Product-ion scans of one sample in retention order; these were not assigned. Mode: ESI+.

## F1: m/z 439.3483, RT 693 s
mass/charge,rel_int
95.083,178
107.083,145
121.097,172
123.114,116
133.099,150
135.113,178
147.113,135
149.128,172
153.086,141
163.147,178
169.022,105
177.161,126
189.160,599
191.176,446
192.179,102
201.159,203
203.174,1000
204.175,163
205.189,221
206.194,127
249.183,129
439.344,139

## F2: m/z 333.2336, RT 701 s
mass/charge,rel_int
95.082,128
129.055,139
131.002,199
135.110,136
145.056,126
152.069,131
154.152,186
159.115,186
185.133,161
191.018,139
192.055,176
205.024,136
212.914,156
225.986,134
243.054,131
271.201,174
273.859,144
275.856,141
287.252,151
322.214,128
331.226,146
333.238,1000

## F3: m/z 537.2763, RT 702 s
mass/charge,rel_int
187.060,47
407.213,33
422.239,32
436.255,46
437.264,104
438.262,51
449.229,40
450.221,28
463.310,23
464.240,33
465.289,24
477.270,23
493.218,30
494.260,29
507.232,22
508.236,40
509.280,377
510.287,214
511.285,51
521.230,23
522.247,96
537.275,1000

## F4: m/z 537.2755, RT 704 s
mass/charge,rel_int
407.209,23
421.227,22
422.242,58
423.240,17
435.250,55
436.259,29
437.259,109
438.263,82
449.226,39
463.243,26
464.244,19
466.279,18
493.211,20
494.264,34
508.230,32
509.281,373
510.284,157
511.280,33
521.241,22
522.253,87
523.253,34
537.275,1000

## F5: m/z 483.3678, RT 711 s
mass/charge,rel_int
65.093,103
79.077,94
109.102,108
121.124,92
156.961,113
157.030,97
176.947,92
181.047,101
184.887,101
191.103,100
208.175,92
211.151,103
238.164,94
245.207,117
329.105,111
399.314,134
400.318,95
465.340,107
480.329,103
481.287,110
481.364,372
483.373,1000

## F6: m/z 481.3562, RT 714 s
mass/charge,rel_int
146.972,116
167.071,119
199.079,128
217.003,125
224.126,125
259.164,152
311.940,123
331.232,117
341.021,121
360.375,123
382.022,117
396.342,117
396.702,123
424.289,139
439.094,121
451.343,284
453.363,327
454.360,237
462.406,121
479.293,180
479.334,270
481.356,1000

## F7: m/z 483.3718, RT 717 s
mass/charge,rel_int
121.064,69
130.162,71
156.081,76
162.105,69
184.998,70
205.015,95
205.198,74
219.126,91
226.112,73
279.147,68
292.127,83
314.970,85
358.156,69
362.942,73
373.146,83
399.309,78
453.366,134
455.370,107
465.373,71
481.357,212
481.447,72
483.368,1000

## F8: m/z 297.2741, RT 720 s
mass/charge,rel_int
91.053,161
93.069,270
95.083,318
97.063,327
97.100,283
105.069,127
107.083,987
109.099,309
111.078,297
111.114,183
121.100,669
123.115,122
135.114,1000
139.108,260
149.129,485
153.124,215
163.144,419
167.137,129
177.159,231
191.174,160
247.237,340
265.245,199

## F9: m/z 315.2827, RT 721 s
mass/charge,rel_int
91.051,169
93.067,183
95.083,287
97.063,273
97.099,265
105.069,180
107.083,541
109.098,276
111.076,186
111.116,271
121.098,479
123.113,154
125.094,150
135.113,1000
139.108,196
149.129,676
163.144,418
177.157,256
191.173,286
205.191,162
247.237,410
265.246,497

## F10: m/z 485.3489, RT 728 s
mass/charge,rel_int
113.847,47
119.102,43
151.090,37
162.906,49
166.077,37
171.110,39
203.104,45
218.974,40
311.321,41
317.245,39
319.056,47
355.062,42
357.272,39
374.240,40
417.340,44
419.165,39
447.240,45
451.257,44
482.351,69
482.396,39
483.369,91
485.349,1000

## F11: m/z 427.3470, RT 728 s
mass/charge,rel_int
137.094,101
143.097,88
145.100,103
149.093,120
151.075,107
163.104,205
165.085,1000
166.087,101
175.109,98
177.083,97
177.118,95
187.143,89
189.130,182
190.089,103
191.102,155
191.132,124
201.121,129
204.128,97
205.116,161
231.132,112
258.191,99
425.281,209

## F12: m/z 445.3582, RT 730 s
mass/charge,rel_int
137.095,55
149.093,104
163.105,194
165.087,1000
166.089,122
175.108,67
177.087,143
187.110,83
189.084,116
190.091,51
191.102,96
203.104,85
203.141,74
205.120,206
217.114,93
219.130,137
231.132,47
232.144,61
345.273,59
400.309,55
427.350,88
428.342,61

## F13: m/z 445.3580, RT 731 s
mass/charge,rel_int
109.095,65
145.100,79
149.092,140
163.107,66
163.142,58
165.087,1000
166.091,206
171.116,59
174.102,83
175.106,60
177.085,195
177.119,69
178.093,80
189.084,80
189.117,59
191.102,118
203.103,111
205.119,290
219.132,109
231.135,65
399.325,59
427.343,84

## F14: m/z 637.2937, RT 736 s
mass/charge,rel_int
147.114,77
163.011,34
189.157,31
227.038,30
239.039,48
260.988,39
295.103,52
335.248,55
337.016,325
393.078,433
394.085,69
469.108,80
525.169,466
526.173,136
581.231,1000
582.235,276
583.236,74
637.294,354

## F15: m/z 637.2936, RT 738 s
mass/charge,rel_int
147.113,70
189.156,32
239.042,77
295.110,45
327.221,76
335.249,55
337.017,396
338.016,34
393.079,411
394.083,104
469.108,98
525.168,459
526.171,101
527.180,47
581.232,1000
582.236,354
583.237,61
637.291,243

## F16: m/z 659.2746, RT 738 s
mass/charge,rel_int
147.119,40
163.033,44
207.061,39
219.175,42
221.145,39
237.116,38
267.170,49
296.160,40
303.259,38
305.176,53
335.242,78
335.302,59
336.094,41
336.244,52
343.220,50
343.425,42
347.275,58
349.229,37
486.553,44
498.264,46
583.242,84
659.274,1000

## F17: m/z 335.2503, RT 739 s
mass/charge,rel_int
46.034,100
119.092,87
136.928,106
137.135,83
139.140,102
142.990,79
177.124,77
178.009,99
185.978,85
192.146,77
213.106,95
214.999,102
224.150,90
235.147,93
239.009,85
268.120,85
272.844,85
281.994,92
290.018,80
296.147,109
331.059,82
335.248,1000

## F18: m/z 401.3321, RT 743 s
mass/charge,rel_int
70.951,31
109.063,52
111.116,33
123.110,51
137.057,1000
138.061,143
141.071,31
149.094,43
151.074,41
152.077,39
163.071,98
164.068,54
168.074,32
177.088,259
178.094,86
178.975,37
182.997,34
191.105,157
205.053,35
287.057,35

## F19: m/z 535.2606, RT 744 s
mass/charge,rel_int
223.138,29
272.936,35
282.953,36
282.958,36
284.920,30
313.151,33
325.020,35
335.256,30
353.027,32
395.075,41
397.076,36
398.086,35
413.102,33
447.228,34
448.254,49
449.112,34
463.283,39
476.252,74
492.232,31
521.236,41
533.365,42
535.263,1000

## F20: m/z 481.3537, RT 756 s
mass/charge,rel_int
133.099,357
149.021,357
165.086,346
169.021,402
180.131,346
196.931,324
224.200,330
225.156,335
257.241,374
272.053,346
281.130,352
292.991,352
307.960,380
325.276,341
343.210,341
358.980,335
385.999,352
397.744,391
421.342,397
461.421,413
479.421,542
481.349,1000

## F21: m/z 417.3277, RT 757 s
mass/charge,rel_int
133.098,86
135.111,75
135.971,73
145.098,95
147.114,323
149.098,75
151.119,102
159.111,168
161.130,289
162.060,89
167.073,77
173.130,101
175.174,81
177.081,76
178.970,111
191.111,113
255.206,1000
256.211,164
273.215,664
274.222,181
275.223,91
285.251,79

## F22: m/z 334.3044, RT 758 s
mass/charge,rel_int
50.053,65
95.086,114
103.049,66
107.050,121
107.081,72
109.100,101
110.100,116
121.096,100
123.109,112
124.082,74
126.091,111
131.084,101
135.076,112
149.131,208
151.106,105
152.105,76
154.126,71
177.164,66
184.164,86
234.943,73
292.264,66
334.304,1000

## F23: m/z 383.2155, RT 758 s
mass/charge,rel_int
115.093,87
125.093,84
128.102,95
131.148,84
133.097,84
135.113,145
142.079,80
142.988,89
151.154,89
163.142,139
167.135,79
176.974,79
180.006,80
195.106,78
215.194,79
303.300,99
308.310,80
321.315,92
338.335,121
341.227,79
357.269,92
383.216,1000

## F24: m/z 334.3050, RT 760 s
mass/charge,rel_int
95.084,256
109.097,164
110.058,184
119.083,203
121.102,198
123.111,164
131.084,161
133.112,182
135.091,147
136.116,154
137.135,251
145.102,150
151.104,177
152.105,171
155.114,152
168.135,277
198.990,147
237.212,175
250.206,150
301.225,150
332.290,330
334.304,1000

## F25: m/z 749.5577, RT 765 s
mass/charge,rel_int
107.085,51
135.112,57
149.130,67
161.131,81
163.147,46
175.144,52
181.114,46
187.143,74
189.162,60
195.132,83
203.178,51
243.205,74
247.167,55
261.180,64
262.181,49
275.189,101
339.259,65
357.272,1000
358.275,479
359.277,65
383.214,50
714.556,50

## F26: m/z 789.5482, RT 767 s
mass/charge,rel_int
133.080,131
153.088,89
177.988,85
184.068,175
201.099,79
210.105,80
211.123,78
235.788,76
262.194,95
277.229,84
349.197,87
364.163,78
383.224,76
395.255,79
397.268,95
399.279,76
415.268,127
425.196,76
554.944,80
772.543,103
787.539,791
789.550,1000

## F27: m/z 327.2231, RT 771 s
mass/charge,rel_int
70.924,100
123.110,89
124.084,203
147.045,94
149.128,91
156.165,117
186.241,100
192.871,138
199.060,100
212.871,91
227.073,115
232.866,95
235.895,97
238.879,162
239.870,94
243.886,89
254.190,106
255.141,114
291.286,92
307.185,105
325.210,136
327.224,1000

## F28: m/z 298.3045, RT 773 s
mass/charge,rel_int
97.063,76
97.102,86
102.090,89
109.105,70
115.962,69
116.101,71
117.076,73
117.113,73
121.102,70
139.114,91
150.134,76
154.946,68
159.138,68
172.168,68
177.160,85
184.892,70
186.222,69
188.810,93
200.890,77
256.263,70
280.314,90
298.305,1000

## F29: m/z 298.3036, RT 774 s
mass/charge,rel_int
84.045,86
97.103,80
107.089,98
109.099,72
114.091,77
115.963,100
116.102,75
121.100,75
135.120,82
144.145,76
150.139,73
163.139,82
173.058,89
173.086,74
175.072,77
202.044,76
210.881,115
215.885,110
257.190,97
257.242,90
280.294,105
298.304,1000

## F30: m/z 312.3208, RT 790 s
mass/charge,rel_int
58.041,85
102.090,80
130.120,157
130.136,92
141.124,110
144.132,95
147.043,89
150.059,84
154.066,88
185.892,84
190.206,89
192.872,89
203.148,81
210.093,82
222.060,77
227.070,93
251.059,92
256.108,80
256.133,74
269.287,87
310.298,227
312.319,1000

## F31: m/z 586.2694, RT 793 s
mass/charge,rel_int
187.140,33
211.078,44
227.112,43
260.100,34
271.110,31
271.138,42
286.127,153
288.137,55
289.146,35
298.227,31
299.133,1000
299.187,42
300.136,109
301.149,233
302.150,59
303.157,35
329.236,32
584.232,49
584.266,43
586.268,32

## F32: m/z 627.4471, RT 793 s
mass/charge,rel_int
144.081,145
147.914,130
175.122,128
235.130,137
302.890,141
317.191,149
331.103,168
341.202,186
343.214,362
344.225,135
345.232,312
349.234,213
351.243,174
355.062,149
357.057,157
363.174,190
373.086,188
574.922,143
611.442,139
625.427,348
625.607,139
627.449,1000

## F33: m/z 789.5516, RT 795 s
mass/charge,rel_int
117.089,22
158.082,24
159.142,38
166.084,33
188.094,35
215.796,26
217.129,22
235.156,22
318.849,26
397.261,35
398.261,52
411.729,29
415.265,71
415.274,54
425.470,25
433.287,29
484.300,26
557.339,23
776.227,22
787.480,22
787.516,24
789.550,1000

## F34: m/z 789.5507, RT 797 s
mass/charge,rel_int
117.092,35
174.116,18
175.130,26
233.178,24
305.202,20
348.302,18
354.196,18
357.273,21
358.268,20
375.154,17
397.265,91
398.278,22
415.274,75
416.278,36
477.305,18
487.345,25
630.590,24
637.404,19
651.911,18
663.462,19
741.444,17
789.550,1000

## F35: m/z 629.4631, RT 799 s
mass/charge,rel_int
110.047,144
137.091,136
152.075,142
166.092,150
225.104,206
249.140,148
261.133,148
312.668,138
313.151,136
317.197,146
332.235,170
337.229,194
343.218,164
345.232,176
467.302,168
545.674,140
567.474,142
609.416,140
611.456,150
626.445,166
627.452,818
629.464,1000

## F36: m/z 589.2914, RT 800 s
mass/charge,rel_int
273.156,36
288.142,197
289.147,40
299.133,43
301.150,1000
302.153,225

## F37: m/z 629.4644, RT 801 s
mass/charge,rel_int
82.894,141
173.059,97
177.108,109
180.102,100
271.146,108
279.796,99
318.207,102
319.211,99
333.111,335
333.255,117
343.253,102
345.115,194
389.267,114
393.869,103
467.321,114
611.434,114
611.470,206
626.425,202
627.155,120
627.287,108
627.453,613
629.460,1000

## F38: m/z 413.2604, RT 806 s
mass/charge,rel_int
119.081,92
133.070,92
133.099,95
138.061,109
151.073,92
171.002,171
177.045,84
186.106,86
189.014,418
192.031,108
245.183,84
257.028,90
288.120,87
301.136,510
302.148,99
332.294,134
373.148,89
375.228,86
410.456,100
411.301,105
411.349,93
413.260,1000

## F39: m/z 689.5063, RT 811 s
mass/charge,rel_int
98.984,135
133.080,144
166.083,133
177.102,133
182.063,168
184.888,202
238.138,137
255.133,174
255.168,133
279.198,139
313.195,181
321.241,216
330.207,133
381.239,133
477.272,182
482.319,133
506.332,188
607.381,168
615.364,132
627.464,140
687.446,174
689.505,1000

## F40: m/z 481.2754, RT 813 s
mass/charge,rel_int
142.998,92
154.064,98
167.989,109
173.129,89
175.023,100
177.011,91
185.006,106
227.148,130
237.093,94
259.190,91
270.090,113
271.127,89
283.084,94
291.137,92
309.013,94
310.167,98
339.134,98
395.430,101
407.280,94
461.422,176
479.310,138
481.278,1000

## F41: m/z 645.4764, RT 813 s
mass/charge,rel_int
146.085,68
164.920,57
223.238,55
256.073,57
262.867,54
264.267,83
284.806,60
292.298,55
309.145,55
408.364,56
459.790,57
467.979,72
468.788,57
473.240,76
507.162,55
516.127,58
576.330,56
622.877,60
642.480,88
642.604,65
643.448,72
645.482,1000

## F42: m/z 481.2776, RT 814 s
mass/charge,rel_int
71.092,106
129.069,122
178.057,101
184.874,106
196.996,101
236.933,127
268.254,98
285.814,117
293.112,112
301.126,105
311.084,108
332.852,122
345.230,98
346.790,112
392.034,96
415.343,98
432.333,108
461.410,206
474.183,106
478.099,134
479.247,99
481.281,1000

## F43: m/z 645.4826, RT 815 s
mass/charge,rel_int
151.110,73
175.133,85
178.110,69
201.082,81
247.979,74
264.264,202
342.697,74
348.198,80
385.192,72
476.128,70
485.210,74
486.967,93
522.223,75
535.801,73
564.391,74
614.388,80
625.389,75
642.477,106
643.423,174
643.463,110
643.542,85
645.477,1000

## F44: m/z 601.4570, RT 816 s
mass/charge,rel_int
163.156,50
165.068,56
171.939,46
182.126,56
233.174,46
260.149,49
319.262,46
336.851,44
339.699,44
343.208,48
349.204,56
411.900,52
449.412,51
459.344,49
462.540,48
470.280,47
493.337,46
548.521,48
585.391,47
599.409,82
599.443,65
601.459,1000

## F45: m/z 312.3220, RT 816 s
mass/charge,rel_int
63.074,142
100.952,182
107.051,142
115.968,142
123.116,142
124.085,162
130.121,140
158.000,147
169.068,182
179.120,155
186.120,199
223.108,145
227.065,142
248.140,155
254.125,150
254.147,145
256.067,243
256.260,152
262.904,145
270.107,147
299.318,145
312.321,1000

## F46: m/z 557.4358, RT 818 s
mass/charge,rel_int
101.068,26
123.118,21
187.049,21
191.105,22
200.858,22
210.917,23
231.158,21
236.076,21
241.121,26
248.849,28
267.079,26
270.271,23
284.815,26
418.337,23
421.249,21
425.347,26
455.354,23
463.076,24
486.853,23
554.418,21
555.373,33
557.434,1000

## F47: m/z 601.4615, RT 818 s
mass/charge,rel_int
109.103,102
138.053,85
144.075,72
161.104,64
197.774,64
281.093,64
284.211,78
313.212,83
316.177,80
339.173,78
351.723,64
354.835,73
445.743,74
447.301,70
474.823,84
480.139,66
486.279,81
513.808,64
535.340,68
544.272,66
599.407,81
601.461,1000

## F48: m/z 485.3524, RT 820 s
mass/charge,rel_int
124.928,139
165.096,117
177.059,107
178.995,127
197.083,135
199.097,119
239.893,117
247.248,115
251.054,123
313.204,129
343.227,115
373.254,155
403.224,105
409.261,105
413.277,119
417.282,103
445.186,103
476.815,129
482.291,103
483.278,103
483.346,141
485.357,1000

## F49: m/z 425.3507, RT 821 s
mass/charge,rel_int
116.979,47
123.044,42
140.993,46
156.964,40
169.042,40
170.988,53
173.001,64
176.978,56
177.005,63
177.132,47
184.883,62
186.989,62
189.002,50
190.001,63
209.083,49
224.114,41
235.262,44
239.112,46
249.090,43
341.190,55
354.113,43
425.351,1000

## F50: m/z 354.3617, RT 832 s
mass/charge,rel_int
95.081,48
100.089,43
102.084,58
105.065,33
111.026,33
116.112,36
135.111,57
139.107,37
140.106,41
158.148,65
161.093,33
166.162,38
172.092,35
184.889,33
186.187,33
190.796,38
228.227,34
283.244,34
284.285,288
285.284,86
303.993,34
354.362,1000

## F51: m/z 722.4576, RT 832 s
mass/charge,rel_int
117.082,548
173.105,563
175.129,1000
201.110,579
257.314,556
291.224,611
314.937,611
323.268,968
348.141,651
380.236,603
400.233,603
404.743,539
416.293,658
439.276,627
462.912,603
468.260,548
520.826,548
537.685,548
579.336,579
585.351,627
649.401,595
719.663,635

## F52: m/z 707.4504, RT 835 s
mass/charge,rel_int
117.083,224
166.080,190
177.104,243
186.122,216
209.123,214
317.678,190
318.262,203
324.670,195
349.176,288
373.250,282
393.199,259
409.757,264
505.313,222
505.811,198
507.320,206
540.829,198
584.842,203
599.177,193
664.915,206
683.406,248
705.490,346
707.450,1000

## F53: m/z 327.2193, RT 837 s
mass/charge,rel_int
107.962,113
115.972,136
124.080,117
126.962,121
145.061,105
173.035,121
183.078,115
190.972,109
215.886,163
217.876,158
221.894,105
225.109,125
233.871,128
234.900,105
245.867,117
256.260,169
263.890,140
267.076,105
280.108,119
310.298,113
325.211,358
327.221,1000

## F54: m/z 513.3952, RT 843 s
mass/charge,rel_int
124.156,97
135.120,118
168.030,118
186.149,90
190.878,129
208.098,124
231.101,145
254.288,99
256.247,91
259.154,93
264.277,133
301.020,104
310.116,106
327.200,111
337.794,152
341.060,95
341.273,95
373.214,100
399.088,95
469.284,122
470.387,117
513.401,1000

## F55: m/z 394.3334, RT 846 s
mass/charge,rel_int
106.063,25
115.963,10
134.092,172
135.096,38
154.967,9
174.009,10
177.127,9
178.046,9
233.184,9
248.783,9
300.148,9
322.236,26
323.247,36
324.250,27
334.939,10
370.745,11
377.253,10
377.775,10
379.293,15
386.951,10
392.716,9
394.334,1000

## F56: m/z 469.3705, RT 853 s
mass/charge,rel_int
95.083,132
137.915,107
169.985,148
188.020,113
195.062,132
222.095,107
272.076,111
288.179,109
298.278,134
301.131,107
329.141,113
331.941,115
334.158,113
338.127,115
339.160,117
345.223,198
349.069,183
411.050,125
451.078,132
467.352,117
467.383,150
469.372,1000

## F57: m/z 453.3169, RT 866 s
mass/charge,rel_int
148.088,119
158.962,110
186.873,119
187.030,1000
187.142,112
188.035,226
189.012,110
192.107,130
193.086,110
222.103,119
224.045,147
241.031,132
255.156,121
270.228,108
286.894,143
289.205,138
311.097,108
369.043,112
371.203,130
393.180,119
419.179,108
453.323,160

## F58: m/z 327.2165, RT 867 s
mass/charge,rel_int
108.949,156
120.083,145
121.893,134
190.902,124
192.860,124
202.861,173
210.881,250
212.875,147
215.900,141
217.878,126
219.866,122
228.902,124
233.891,228
235.896,145
243.875,222
251.902,130
254.851,162
257.983,126
261.879,122
269.089,122
279.892,122
327.220,1000

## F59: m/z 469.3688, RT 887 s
mass/charge,rel_int
145.010,116
168.811,94
172.122,118
189.047,116
218.127,101
225.066,135
233.800,111
253.878,92
284.803,116
301.173,129
303.094,96
308.095,101
311.141,126
336.000,94
346.232,131
402.159,156
402.261,96
409.372,105
438.370,141
466.414,184
467.507,103
469.370,1000

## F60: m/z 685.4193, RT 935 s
mass/charge,rel_int
307.676,51
383.201,56
400.425,58
402.915,57
417.764,48
425.162,66
431.295,62
435.230,46
448.752,64
462.281,44
475.785,50
491.777,50
495.265,57
497.311,46
499.583,50
511.345,46
529.990,52
534.337,54
619.411,70
679.892,54
680.488,46
685.416,1000

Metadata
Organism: Homo sapiens
MS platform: maXis
Study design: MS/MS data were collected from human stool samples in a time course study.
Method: maXis instrument, MS/MS
Material: stool
Study: Human Stool Study from Human Stool
